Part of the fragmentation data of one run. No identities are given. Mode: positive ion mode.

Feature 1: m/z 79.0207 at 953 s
m/z = 63.9972,61.0099,79.0209,72.9895,47.9972,62.9903,46.9928,47.9655,57.9346
I = 100.0,24.7,20.6,13.8,9.1,8.4,8.1,7.9,7.0

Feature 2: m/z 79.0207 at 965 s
m/z = 63.9971,46.9936,79.0183,48.9736,47.4791
I = 100.0,16.6,10.2,9.4,3.1

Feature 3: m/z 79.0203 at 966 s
m/z = 63.9969,79.0216,61.0112,46.9936,77.0415,60.4797
I = 100.0,17.6,13.1,7.9,5.8,3.7

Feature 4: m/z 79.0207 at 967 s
m/z = 63.9973,79.0206,46.9938,62.9880,51.0184,62.0177,61.0102
I = 100.0,40.3,13.3,10.5,9.7,9.7,8.7

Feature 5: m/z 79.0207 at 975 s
m/z = 63.9972,62.9904,61.0102,62.0182,46.9949,64.9962,64.3775
I = 100.0,18.0,15.9,12.3,9.6,9.3,4.8

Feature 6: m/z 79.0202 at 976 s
m/z = 63.9975,79.0212,62.9896,64.9965,48.9741,62.0178,46.9952,61.0088
I = 100.0,34.3,11.4,10.3,8.6,6.8,6.3,5.8

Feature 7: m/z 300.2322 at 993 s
m/z = 300.2329,159.0670,172.0761,130.0659,158.0598,173.0788,186.0939,160.0728,144.0792,160.0630
I = 100.0,38.9,34.0,19.9,13.2,12.5,8.3,6.0,4.9,4.4

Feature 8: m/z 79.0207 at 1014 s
m/z = 63.9974,79.0206,61.0113,46.9947,48.9738,62.9903,77.0700,60.9858,65.4778,46.0810
I = 100.0,76.4,15.6,13.9,13.7,13.5,11.5,9.2,8.4,5.7

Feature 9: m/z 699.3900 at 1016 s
m/z = 699.3876,407.2765,226.9521,553.3384,85.0265,697.3278,503.2441,168.9361,315.1069,125.0031
I = 100.0,13.3,10.9,10.8,10.4,8.1,7.9,7.0,6.8,6.5

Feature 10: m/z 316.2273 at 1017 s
m/z = 316.2293,159.0692,186.0923,130.0637,162.0560,158.0609,172.0793,92.0602,184.1841,204.9016
I = 100.0,66.7,46.4,32.9,21.9,19.1,15.1,11.6,9.4,8.5

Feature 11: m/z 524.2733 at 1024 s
m/z = 524.2719,124.9377,463.2238,153.1283,227.2066,69.0728,222.9770,55.0522,200.9530,167.9824
I = 100.0,72.6,51.2,11.9,11.9,11.6,11.6,10.6,10.2,9.6

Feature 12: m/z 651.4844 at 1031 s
m/z = 326.2484,172.0761,159.0672,327.2530,324.2343,160.0722,173.0807,184.0764,325.2348,242.9254
I = 100.0,48.4,27.7,22.3,18.9,6.3,5.8,5.1,3.7,2.7

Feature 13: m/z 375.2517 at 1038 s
m/z = 375.2507,215.1121,105.0459,167.0820,173.1166,331.2627,139.0070,347.2537
I = 100.0,10.1,9.6,8.5,5.8,5.6,5.0,4.2

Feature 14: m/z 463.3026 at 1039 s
m/z = 463.3033,124.0796,211.0837,429.2032,98.0332,237.2340,198.1360,266.1914,420.3177,70.0636
I = 100.0,7.0,7.0,6.9,5.3,5.3,5.2,5.2,5.0,4.8

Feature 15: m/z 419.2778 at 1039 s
m/z = 419.2778,90.9766,124.0814,111.0418,233.1218,293.1340,199.0925,370.1799,84.0134,115.0067
I = 100.0,17.4,14.3,9.4,7.7,7.7,7.5,7.0,6.8,6.5

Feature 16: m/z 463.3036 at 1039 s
m/z = 463.3037,73.0463,72.0805,138.0444,433.1869,80.0540,287.1460,156.0755,277.2133,411.3284
I = 100.0,8.3,7.8,7.6,7.1,6.9,6.8,6.1,6.1,5.8

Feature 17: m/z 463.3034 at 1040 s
m/z = 463.3024,84.0515,247.2096,95.0462,85.1004,151.0998,112.9290,185.1156,82.9441,169.0855
I = 100.0,7.7,6.3,5.2,5.0,4.7,3.6,3.6,3.5,3.0

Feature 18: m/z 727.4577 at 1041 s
m/z = 727.4545,156.0744,126.0678,394.9454,641.3522,185.9888,259.1133,601.9220,642.3344,199.0968
I = 100.0,10.3,10.0,6.3,6.1,5.9,5.8,5.6,5.6,5.2

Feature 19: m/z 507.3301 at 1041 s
m/z = 507.3284,136.0610,112.0491,339.2198,98.0361,505.3469,98.9198,194.8869,315.8628,219.1250
I = 100.0,5.9,5.7,5.5,5.4,5.2,5.0,5.0,5.0,4.3

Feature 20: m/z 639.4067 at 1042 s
m/z = 639.4040,353.0248,133.0901,90.9775,83.0100,191.0750,320.1961,553.3008,184.1104,243.9407
I = 100.0,7.5,6.1,6.0,5.4,5.1,5.1,5.1,4.7,4.4

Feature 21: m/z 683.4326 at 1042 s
m/z = 683.4312,142.0604,171.0616,343.1190,98.0320,316.1252,335.1451,240.8757,271.1494,83.0487
I = 100.0,10.2,9.4,7.0,6.8,6.8,6.6,6.5,6.5,6.3

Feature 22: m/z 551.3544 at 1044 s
m/z = 551.3541,80.9481,194.1197,97.0272,121.1070,98.9182,83.0097,162.9392,371.4514,199.0926
I = 100.0,6.0,6.0,5.7,5.4,4.8,4.5,4.5,3.9,3.8

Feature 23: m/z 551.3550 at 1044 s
m/z = 551.3555,127.0383,90.9808,111.0400,140.0844,214.0718,438.7985,473.3420,220.9383,436.8508
I = 100.0,10.7,7.9,6.1,5.9,5.7,5.7,5.1,4.3,4.0

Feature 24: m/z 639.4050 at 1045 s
m/z = 639.4045,112.0494,300.0073,637.4714,553.3058,135.0061,250.1013,57.0689,174.9246,199.0968
I = 100.0,16.4,14.1,13.4,12.0,11.0,9.7,9.4,9.0,8.7

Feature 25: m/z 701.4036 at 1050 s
m/z = 701.4046,226.9519,90.9778,409.2953,454.8751,410.2966,567.1014,411.3087,156.9825,311.1711
I = 100.0,23.0,11.6,9.1,8.5,7.5,7.5,7.0,6.4,6.2

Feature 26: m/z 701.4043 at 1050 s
m/z = 701.4048,226.9511,409.2919,555.3539,158.9662,56.0485,85.0283,129.0569,151.0686,156.9357
I = 100.0,11.1,10.6,10.3,7.6,7.0,5.4,5.2,4.8,4.2

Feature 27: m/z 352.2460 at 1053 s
m/z = 81.0182,194.1141,94.0258,165.1120,195.1195,93.0686,122.0576,136.0735,101.0419,166.1155
I = 100.0,65.5,34.9,29.5,14.1,12.8,12.1,11.6,11.0,10.5

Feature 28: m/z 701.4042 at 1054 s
m/z = 701.4052,503.2409,409.2945,226.9516,315.1032,85.0273,410.3022,211.1312,71.0139,73.0262
I = 100.0,10.0,9.4,8.2,6.0,5.4,5.2,4.8,3.6,3.4

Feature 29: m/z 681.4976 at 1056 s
m/z = 165.1129,194.1150,81.0181,352.2457,150.0891,94.0259,210.1118,195.1196,306.2404,193.1085
I = 100.0,92.4,40.6,19.2,16.4,11.2,10.0,7.8,7.3,7.2

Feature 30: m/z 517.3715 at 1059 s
m/z = 517.3705,136.0637,138.9069,81.0187,189.1060,210.1096,229.1097,255.9373,309.2141,158.9643
I = 100.0,12.8,8.2,7.4,6.9,6.9,5.2,5.2,5.2,4.5

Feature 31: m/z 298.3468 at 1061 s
m/z = 298.3474,74.0955,172.0771,168.0820,116.0542,162.0139,141.1277,175.0690,159.0712,59.0481
I = 100.0,9.9,9.1,5.8,4.7,4.7,4.6,4.0,3.6,3.4

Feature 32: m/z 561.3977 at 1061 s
m/z = 561.3947,69.0683,88.9781,350.2970,457.8144,458.1835,231.1971,304.2653,486.2699,351.2771
I = 100.0,7.7,7.4,6.8,6.8,6.0,5.7,5.7,5.7,5.5

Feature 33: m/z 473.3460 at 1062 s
m/z = 473.3456,194.1129,81.0679,55.0535,471.3087,213.0692,139.0419,381.1451,438.2839,80.9467
I = 100.0,11.5,7.5,7.3,6.5,6.2,5.6,5.6,5.5,5.3

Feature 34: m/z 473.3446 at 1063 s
m/z = 473.3441,279.9713,135.0058,107.0742,273.0342,362.2867,194.1133,64.9748,83.0838,176.0788
I = 100.0,8.8,8.4,6.7,6.7,6.0,5.9,5.7,5.7,5.7

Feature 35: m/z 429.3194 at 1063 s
m/z = 429.3198,90.9768,158.9649,156.9536,194.1162,325.1758
I = 100.0,10.9,6.6,5.9,4.3,2.3

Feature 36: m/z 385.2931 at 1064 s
m/z = 385.2922,149.0722,70.0659,158.0983,84.0796,151.1150,135.1177,142.9422,187.0592,317.2022
I = 100.0,11.0,8.5,8.5,7.6,7.4,7.0,5.1,5.1,5.1

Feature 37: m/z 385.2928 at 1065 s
m/z = 385.2948,136.9304,99.0802,174.1271,242.1496,157.0959,70.0671,162.9466,159.1171,79.0532
I = 100.0,17.4,14.6,14.6,13.5,13.2,12.5,12.5,11.7,10.3

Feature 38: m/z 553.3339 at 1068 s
m/z = 553.3353,407.2771,357.1857,211.1288,408.2806,358.1913,165.1116,71.0479,83.0510,326.8335
I = 100.0,25.2,22.4,19.5,8.2,8.0,6.5,4.6,4.4,4.3

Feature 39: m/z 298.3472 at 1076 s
m/z = 298.3474,74.0958,184.0754,226.1194,167.0777,58.0647,268.1379,131.0481,141.1085,120.0439
I = 100.0,17.1,15.1,11.2,10.9,10.6,10.4,10.1,9.8,9.5

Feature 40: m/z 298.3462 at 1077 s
m/z = 298.3468,58.0641,95.0844,57.0714,74.1003,159.0646,79.0527,164.1461,184.0760,172.0758
I = 100.0,23.3,18.6,12.1,12.1,12.1,11.2,11.2,10.6,9.6

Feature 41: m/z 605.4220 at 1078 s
m/z = 605.4227,216.9218,80.9495,292.9377,207.8983,83.0499,213.1438,334.8634,348.9943,412.2640
I = 100.0,16.1,10.3,6.8,6.4,5.4,5.0,5.0,5.0,5.0

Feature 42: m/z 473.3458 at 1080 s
m/z = 473.3452,284.1007,142.9521,154.0635,335.8481,135.0021,90.9774,191.0842,329.1726,210.1094
I = 100.0,5.8,4.8,4.2,4.1,3.7,3.6,3.3,3.0,2.8

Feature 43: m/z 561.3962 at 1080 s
m/z = 561.3946,90.9764,90.0579,135.1174,188.1060,89.0581,165.1151,282.2183,190.1691,159.1164
I = 100.0,15.2,11.5,8.0,8.0,7.7,7.0,6.6,6.3,6.1

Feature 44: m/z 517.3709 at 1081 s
m/z = 517.3724,385.1759,55.0545,189.1036,73.0463,158.9641,176.0667,157.0915,171.0942,172.1351
I = 100.0,19.0,11.7,11.7,9.5,9.5,9.5,9.2,9.0,8.7

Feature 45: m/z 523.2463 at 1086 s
m/z = 523.2448,71.0837,252.9739,62.9817,290.9783,171.0631,133.0863,182.9613,194.1173,306.0809
I = 100.0,16.5,15.1,14.7,13.7,13.0,12.3,12.3,11.2,9.5

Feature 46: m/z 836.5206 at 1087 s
m/z = 507.2726,508.2753,509.2752,226.9510,90.9811,197.0815,173.0662,523.2488,142.9362,272.9438
I = 100.0,21.7,11.2,6.0,3.3,3.3,3.1,3.1,3.0,2.9

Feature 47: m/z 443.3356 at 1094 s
m/z = 443.3348,72.0461,385.1789,154.0647,150.0554,172.9297,341.0239,290.8953,91.0583,222.1071
I = 100.0,11.5,10.5,10.0,9.8,8.9,8.9,7.5,7.0,6.3

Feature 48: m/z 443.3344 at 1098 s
m/z = 443.3353,120.0812,147.0638,329.1758,90.9778,136.0750,156.9577,223.0678,172.9296,80.9478
I = 100.0,14.5,13.2,11.0,8.7,8.1,7.7,7.4,6.5,6.1

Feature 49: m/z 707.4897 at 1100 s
m/z = 707.4854,244.8989,88.9793,151.1130,104.1061,220.1315,199.1727,150.9353,242.9258,379.2455
I = 100.0,23.4,15.4,14.0,12.9,12.2,11.9,11.2,11.2,9.4

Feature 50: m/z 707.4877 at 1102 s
m/z = 707.4893,90.9771,69.0705,177.0492,187.0653,526.7558,239.2330,191.0316,243.0244,135.0022
I = 100.0,18.7,17.0,10.7,9.3,8.2,7.9,7.5,7.5,7.2

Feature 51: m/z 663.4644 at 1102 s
m/z = 663.4629,158.9630,216.9225,226.9511,128.9519,136.0661,197.0812,82.9444,134.0867,307.2474
I = 100.0,7.7,7.5,4.3,4.1,4.1,4.1,4.0,3.9,3.9

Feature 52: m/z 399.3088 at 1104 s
m/z = 399.3095,67.0543,97.1031,213.0111,81.0186,135.0812,386.7138,328.2270,311.2932,216.9986
I = 100.0,10.8,10.2,6.8,6.4,5.9,5.5,4.7,4.2,3.0

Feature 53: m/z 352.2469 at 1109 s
m/z = 81.0173,194.1151,165.1127,61.0103,94.0266,99.0617,136.0730,80.9488,210.1123,95.0857
I = 100.0,33.5,23.1,20.6,15.4,12.7,12.3,11.9,11.5,9.2

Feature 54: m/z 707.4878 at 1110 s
m/z = 707.4870,386.8051,186.9081,244.8965,177.0515,226.9522,311.2621,705.4395,547.4722,162.0484
I = 100.0,8.5,7.5,7.3,6.5,6.3,5.7,5.7,5.5,5.1

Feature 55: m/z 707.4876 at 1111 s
m/z = 707.4884,317.9310,128.9519,705.4769,186.0017,638.7930,546.4615,557.3487,242.9239,158.9625
I = 100.0,9.6,9.4,8.3,7.7,7.7,7.5,7.2,7.0,6.4

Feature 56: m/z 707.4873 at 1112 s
m/z = 707.4876,128.9537,132.9868,191.0777,67.0531,237.0997,311.0080,254.9729,188.9456,205.9890
I = 100.0,13.3,12.6,11.7,10.8,9.6,9.6,8.7,8.1,8.1

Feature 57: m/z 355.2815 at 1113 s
m/z = 355.2819,99.0624,61.0102,113.0777,101.0417,77.0062,129.0731,59.0317,100.0772,128.0933
I = 100.0,35.2,13.9,12.6,9.8,8.3,8.3,6.3,5.8,4.9

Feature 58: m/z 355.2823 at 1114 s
m/z = 355.2834,61.0097,99.0615,113.0779,102.0413,55.0545,77.0034,197.1756,141.1061,337.1684
I = 100.0,65.5,22.0,21.6,13.3,10.7,10.5,9.4,9.0,8.0

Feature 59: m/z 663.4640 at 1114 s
m/z = 663.4619,90.9784,121.0192,340.0457,195.0839,118.9883,493.3905,181.0672,385.1705,256.9640
I = 100.0,14.3,10.7,8.9,8.6,8.4,8.4,6.8,6.8,6.5

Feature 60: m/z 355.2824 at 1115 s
m/z = 355.2836,61.0095,113.0793,101.0418,90.9763,75.0256,313.2968,89.0413,129.0722,62.0079
I = 100.0,36.6,25.6,10.7,8.8,8.5,8.5,8.4,8.4,6.7

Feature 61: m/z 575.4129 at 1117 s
m/z = 575.4105,226.9515,247.1161,106.9547,251.1262,81.0696,208.1338,243.9367,128.9537,86.0966
I = 100.0,6.2,5.5,5.3,5.3,4.7,4.2,4.2,4.0,3.7

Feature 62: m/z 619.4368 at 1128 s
m/z = 619.4379,90.9766,77.0099,164.9236,156.9551,491.2007,149.0189,224.9420,267.1569,617.4885
I = 100.0,11.4,9.9,9.0,8.5,8.2,7.5,6.3,6.1,6.1

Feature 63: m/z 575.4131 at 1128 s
m/z = 575.4128,82.9468,55.0535,173.0822,184.8897,57.0691,177.1282,204.9306,226.9493,79.0515
I = 100.0,7.3,5.8,5.8,5.5,5.1,5.1,5.1,4.9,4.5

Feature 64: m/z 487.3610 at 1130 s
m/z = 487.3612,156.9554,226.9540,90.9763,314.2782,80.9473,216.9204,245.1121,98.9868,111.0812
I = 100.0,10.4,4.9,4.5,4.5,3.8,3.1,3.1,3.1,2.8

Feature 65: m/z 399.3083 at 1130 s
m/z = 399.3086,81.0191,165.1128,94.0283,90.9819,115.9766,184.1065,252.9738,230.1127,85.9975
I = 100.0,8.1,6.8,6.4,5.5,5.3,4.7,4.7,4.3,3.3

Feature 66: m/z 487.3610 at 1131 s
m/z = 487.3596,80.9471,216.9213,90.9761,194.1155,57.0706,195.1190,136.9320,165.1130,214.9132
I = 100.0,13.6,12.8,8.3,7.9,6.9,5.4,5.3,5.0,5.0

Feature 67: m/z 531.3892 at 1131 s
m/z = 531.3860,185.0747,529.5304,464.2010,119.0598,142.9400,345.3343,171.1170,229.1599,86.0949
I = 100.0,12.2,12.2,10.7,10.4,9.8,8.3,8.0,7.7,7.4

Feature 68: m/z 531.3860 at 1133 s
m/z = 531.3892,235.1348,98.0676,191.0281,350.6762,71.0677,175.0348,81.0183,418.3403,158.0963
I = 100.0,11.3,10.7,10.7,10.0,9.7,9.1,8.5,7.5,7.2

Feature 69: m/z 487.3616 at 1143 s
m/z = 487.3611,158.9698,149.0223,90.9775,216.9228,70.0660,146.1051,224.9396,184.9858,107.9661
I = 100.0,19.3,16.0,14.8,14.0,11.3,11.0,11.0,10.1,8.0

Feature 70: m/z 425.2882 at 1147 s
m/z = 425.2873,213.1512,59.0490,200.0977,130.0626,161.0238,90.9791,115.0555,258.9597,220.9323
I = 100.0,11.0,8.5,8.5,7.9,7.5,6.7,6.1,4.3,3.9

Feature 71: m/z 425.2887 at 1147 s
m/z = 425.2860,156.9545,96.9208,45.0324,55.0535,130.0650,403.7269,95.0863,211.0925,171.1032
I = 100.0,15.9,14.7,14.5,13.9,11.5,10.3,10.0,10.0,9.7

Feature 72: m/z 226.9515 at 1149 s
m/z = 90.9761,69.0675,188.1796,119.0721,158.9625,184.0507,55.0543,211.0760,135.9453,79.0527
I = 100.0,15.1,13.8,12.8,11.9,11.9,11.5,10.6,9.6,8.3

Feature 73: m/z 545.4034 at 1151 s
m/z = 545.4023,158.9656,423.2018,80.9456,197.0794,258.9258,286.1406,409.2994,226.1612,246.8900
I = 100.0,12.7,8.2,4.8,4.5,4.0,3.5,3.5,3.3,3.3

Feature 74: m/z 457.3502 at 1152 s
m/z = 457.3505,142.9366,275.1091,316.1949,401.2295,275.1595,215.1092,328.1409,55.0532,361.2329
I = 100.0,3.7,3.5,2.9,2.9,2.8,2.6,2.0,1.8,1.5

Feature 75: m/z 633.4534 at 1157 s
m/z = 633.4522,226.9503,90.9773,156.9536,310.8751,244.8867,433.3661,226.8924,135.0009,144.9298
I = 100.0,85.3,39.5,15.2,11.5,10.5,10.0,9.7,9.0,8.8

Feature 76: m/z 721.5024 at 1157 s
m/z = 721.5027,80.9480,578.5294,55.0546,53.0385,577.5171,90.9755,244.8819,579.5252,71.0492
I = 100.0,22.1,21.8,17.5,17.2,17.2,15.7,14.2,13.0,12.1

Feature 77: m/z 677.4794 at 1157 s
m/z = 677.4796,86.0938,135.0026,347.2937,621.5038,405.2491,216.9182,179.1180,226.9491,288.9230
I = 100.0,7.1,6.3,6.3,6.3,5.9,5.7,5.5,5.5,4.8

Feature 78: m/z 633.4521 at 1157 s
m/z = 633.4539,90.9762,226.9541,224.9419,156.9531,216.9228,292.9316,362.9290,80.9495,221.0830
I = 100.0,56.2,43.6,22.0,14.7,10.7,9.4,9.4,8.8,7.3

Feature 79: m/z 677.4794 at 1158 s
m/z = 677.4784,90.9774,81.0705,60.0555,158.9683,226.9488,147.0009,171.1023,222.9187,454.2777
I = 100.0,9.0,7.4,7.1,6.7,6.7,6.2,6.2,6.0,6.0

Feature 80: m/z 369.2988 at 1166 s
m/z = 369.2991,181.0871,123.0399,193.0907,59.0492,146.0963,158.0413,207.0339,321.1842,96.9934
I = 100.0,11.3,10.4,9.4,8.2,8.0,7.0,6.7,5.1,3.4

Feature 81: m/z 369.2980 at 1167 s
m/z = 369.2967,181.0886,210.1097,311.2104,232.9114,183.0695,185.0432,182.0980,111.1177,176.0679
I = 100.0,18.0,10.4,10.1,9.3,7.9,7.9,7.1,6.5,5.7

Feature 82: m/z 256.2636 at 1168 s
m/z = 256.2662,121.1003,163.1493,186.0550,88.0755,55.0545,107.0862,82.9430,116.1082,135.1190
I = 100.0,16.6,14.4,12.3,11.7,11.4,9.8,8.0,7.4,7.4

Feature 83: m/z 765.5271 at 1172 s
m/z = 765.5280,90.9757,591.5364,175.0343,158.9647,178.9997,423.8896,219.0622,215.1417,284.8828
I = 100.0,19.9,19.6,14.8,14.5,12.9,10.4,10.1,9.5,9.1

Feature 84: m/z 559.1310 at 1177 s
m/z = 559.1315,226.9522,158.9642,90.9786,58.0370,168.0513,177.1137,264.1758,374.1023,135.0020
I = 100.0,2.7,2.7,2.1,1.7,1.4,1.4,1.4,1.3,1.2

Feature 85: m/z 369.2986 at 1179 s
m/z = 369.2993,73.0465,172.0786,164.0335,210.1103,176.0373,311.0555,346.7339,267.0335,187.0930
I = 100.0,14.3,9.8,5.5,5.3,5.1,4.5,4.5,4.4,3.4

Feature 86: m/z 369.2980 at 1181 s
m/z = 369.2986,73.0460,191.0537,194.1156,200.1358,80.9468,159.0688,173.0845,129.0694,233.0381
I = 100.0,12.1,9.0,7.6,7.6,7.2,6.9,6.1,5.6,5.2

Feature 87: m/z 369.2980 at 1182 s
m/z = 369.2977,69.0699,73.0503,134.0972,211.1083,98.9197,57.0692,207.0343,166.9845,311.0143
I = 100.0,13.8,12.3,11.0,10.2,10.0,8.2,7.4,6.9,6.9

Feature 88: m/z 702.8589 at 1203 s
m/z = 226.9537,90.9765,292.9287,158.9634,564.5106,561.4802,700.6720,224.9408,563.4696,276.1427
I = 100.0,60.7,15.2,15.0,13.3,12.2,10.5,10.3,9.6,9.1

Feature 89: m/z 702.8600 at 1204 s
m/z = 226.9516,90.9788,292.9298,563.4702,294.9387,158.9631,89.0596,362.9330,177.1114,242.9454
I = 100.0,17.4,13.0,9.2,8.9,8.7,7.3,6.3,6.0,6.0

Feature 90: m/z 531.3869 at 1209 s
m/z = 531.3851,90.9785,188.1431,176.0665,200.9508,184.9813,158.9627,149.0237,142.9383,348.2682
I = 100.0,22.0,13.8,13.1,12.8,11.7,11.3,11.0,10.6,9.9

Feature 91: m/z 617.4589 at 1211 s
m/z = 617.4583,90.9761,81.0315,292.1211,144.9313,252.9763,134.0880,226.9514,456.3372,322.2492
I = 100.0,7.9,7.5,7.3,7.1,6.9,6.8,6.6,6.2,5.9

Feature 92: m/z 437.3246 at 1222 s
m/z = 437.3240,70.0658,162.0502,186.1275,164.0295,134.0990,177.1100,327.1122,156.9552,80.9497
I = 100.0,7.4,6.9,6.8,5.8,5.7,5.7,5.3,5.2,5.0

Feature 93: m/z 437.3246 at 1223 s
m/z = 437.3237,185.1207,326.2051,106.9508,133.0847,266.1864,380.1246,96.9225,107.9679,290.7213
I = 100.0,7.7,7.7,7.5,7.1,6.7,5.7,5.5,5.3,5.3

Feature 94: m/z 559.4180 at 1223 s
m/z = 559.4190,226.9529,425.1509,97.0662,90.9754,218.9226,557.4708,188.1430,527.4329,210.1103
I = 100.0,18.1,9.5,9.3,8.3,7.8,7.2,6.8,6.4,5.4

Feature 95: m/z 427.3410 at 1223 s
m/z = 427.3409,156.9541,176.0640,117.0577,90.9748,224.9423,370.3427,158.9667,399.3832,101.0717
I = 100.0,38.8,10.2,8.3,8.1,7.8,7.4,7.0,7.0,6.5

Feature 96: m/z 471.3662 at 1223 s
m/z = 471.3649,177.9513,132.9658,81.0198,140.9615,265.9612,287.1458,376.1895,142.9432,157.0910
I = 100.0,7.8,6.5,4.9,4.9,4.3,3.9,3.9,3.6,3.6

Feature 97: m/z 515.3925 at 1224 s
m/z = 515.3920,106.9504,513.5222,174.9365,134.0898,156.9557,185.1304,176.0680,196.1144,57.0681
I = 100.0,8.0,6.0,5.7,5.6,5.5,4.6,4.4,4.2,4.0

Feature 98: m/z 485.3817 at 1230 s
m/z = 485.3813,101.0721,55.0535,156.9537,224.9408,144.9339,216.9226,385.2264,350.9254,158.9687
I = 100.0,10.6,7.0,6.1,5.5,5.1,4.8,4.5,4.3,4.2

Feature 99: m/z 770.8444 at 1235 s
m/z = 226.9532,90.9772,195.0033,362.9290,156.9559,184.0732,294.9419,81.0183,430.9133,158.9654
I = 100.0,85.4,64.3,18.1,15.9,13.4,10.5,10.1,10.1,8.7

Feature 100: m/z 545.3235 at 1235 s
m/z = 545.3242,57.0702,226.9532,485.2299,203.1043,86.0995,80.9465,530.3735,71.9815,186.9646
I = 100.0,7.9,7.3,7.0,6.9,5.6,5.3,5.1,5.0,5.0

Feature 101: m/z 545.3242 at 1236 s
m/z = 545.3242,104.1079,144.9350,86.0978,334.2481,140.0692,226.9539,274.1635,288.1930,81.0187
I = 100.0,11.0,4.1,4.0,4.0,3.9,3.9,3.9,3.7,3.4

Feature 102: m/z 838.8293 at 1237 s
m/z = 90.9774,226.9517,158.9642,292.9284,362.9254,156.9547,176.0672,62.9809,284.8570,363.9290
I = 100.0,97.0,58.2,40.1,33.5,25.0,21.4,15.1,13.5,13.2

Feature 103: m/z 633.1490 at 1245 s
m/z = 633.1483,226.9515,90.9762,158.9638,156.9538,292.9297,631.6019,224.9427,284.0499,75.0421
I = 100.0,57.3,17.9,11.2,7.0,6.3,3.6,3.3,3.2,2.8

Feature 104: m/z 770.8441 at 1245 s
m/z = 90.9769,226.9525,195.0038,156.9549,158.9640,292.9339,430.9084,498.9019,362.9216,224.9436
I = 100.0,85.7,77.3,33.5,27.5,21.8,20.1,16.3,14.0,13.8

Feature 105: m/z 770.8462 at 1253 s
m/z = 226.9531,195.0037,90.9769,430.9140,294.9442,362.9283,184.9806,292.9288,156.9527,158.9660
I = 100.0,60.9,59.4,28.5,22.4,19.0,18.5,16.9,16.4,14.0

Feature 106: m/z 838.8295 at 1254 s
m/z = 226.9535,90.9772,158.9642,156.9544,430.9135,362.9295,428.9046,135.0021,242.9364,498.9072
I = 100.0,79.2,42.3,31.1,29.0,24.7,12.8,12.2,11.2,10.4

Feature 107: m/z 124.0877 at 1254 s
m/z = 124.0863,84.0436,83.0615,80.0522
I = 100.0,26.2,11.7,8.0

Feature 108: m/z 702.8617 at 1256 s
m/z = 226.9516,90.9767,156.9545,292.9288,158.9642,227.9558,133.0865,224.9435,362.9257,294.9401
I = 100.0,29.2,16.6,12.2,11.3,8.3,5.1,5.1,4.8,4.0

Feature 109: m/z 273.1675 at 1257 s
m/z = 273.1672,172.0779,130.0674,146.0585,145.0518,159.0690,188.0719,174.1310,186.0894,80.9481
I = 100.0,50.7,31.0,12.0,11.3,10.6,10.6,10.2,8.8,8.5

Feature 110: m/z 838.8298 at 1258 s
m/z = 90.9767,226.9532,362.9270,158.9641,430.9178,156.9549,292.9302,118.0940,571.8439,92.9869
I = 100.0,35.1,22.4,21.9,21.2,16.3,10.9,8.1,8.1,7.6

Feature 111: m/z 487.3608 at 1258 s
m/z = 487.3593,90.9774,226.9547,216.9245,194.1157,224.9433,133.0268,156.9550,136.1098,454.2937
I = 100.0,32.7,28.9,16.3,16.0,15.0,10.4,10.2,7.3,7.1

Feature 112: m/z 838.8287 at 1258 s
m/z = 90.9760,226.9512,158.9640,430.9142,156.9541,135.0022,228.9556,292.9281,362.9261,233.0962
I = 100.0,71.8,31.4,17.8,13.6,12.6,10.9,10.9,9.8,9.0

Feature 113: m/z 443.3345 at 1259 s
m/z = 443.3347,250.1211,85.1016,186.9816,107.0885,89.0604,137.0573,156.9539,150.0546,170.9696
I = 100.0,10.3,7.0,7.0,6.7,5.9,5.3,5.1,4.8,4.8

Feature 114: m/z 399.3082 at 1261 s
m/z = 399.3076,81.0181,59.0586,106.0727,183.0672,94.0283,158.0908,79.0542,150.0894,128.9521
I = 100.0,18.2,9.8,9.8,9.8,9.3,8.9,8.2,8.2,7.5

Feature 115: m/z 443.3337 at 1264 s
m/z = 443.3353,90.9766,441.3543,170.9744,202.1584,181.9475,441.3690,298.8884,158.0964,152.1553
I = 100.0,7.9,7.9,7.5,7.3,7.0,6.3,6.1,5.9,5.4

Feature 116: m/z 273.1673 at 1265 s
m/z = 273.1671,159.0684,172.0750,80.9482,175.0673,120.0488,162.0543,130.0683,104.0076,158.0641
I = 100.0,61.2,60.2,24.9,16.5,15.2,13.3,12.6,11.3,11.3

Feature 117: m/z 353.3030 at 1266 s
m/z = 353.3046,81.0180,194.1155,90.9774,94.0268,80.9466,150.0890,165.1118,158.9644,99.0638
I = 100.0,64.5,35.1,22.5,17.6,16.1,15.4,9.5,7.0,4.9

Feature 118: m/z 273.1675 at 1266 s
m/z = 273.1675,172.0777,175.0620,159.0694,130.0663,209.1133,145.0824,173.0800,188.0691,159.0946
I = 100.0,28.4,25.4,23.7,22.7,15.4,11.0,9.4,9.4,9.0

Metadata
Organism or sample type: Pseudomonas aeruginosa
Mass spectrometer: timsTOF Pro
Time: grown to OD600 about 2
Method: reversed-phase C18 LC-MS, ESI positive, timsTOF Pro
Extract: methanol
Material: bacterial cell pellet
Medium: LB medium
Strain: isolate CH2690
Project: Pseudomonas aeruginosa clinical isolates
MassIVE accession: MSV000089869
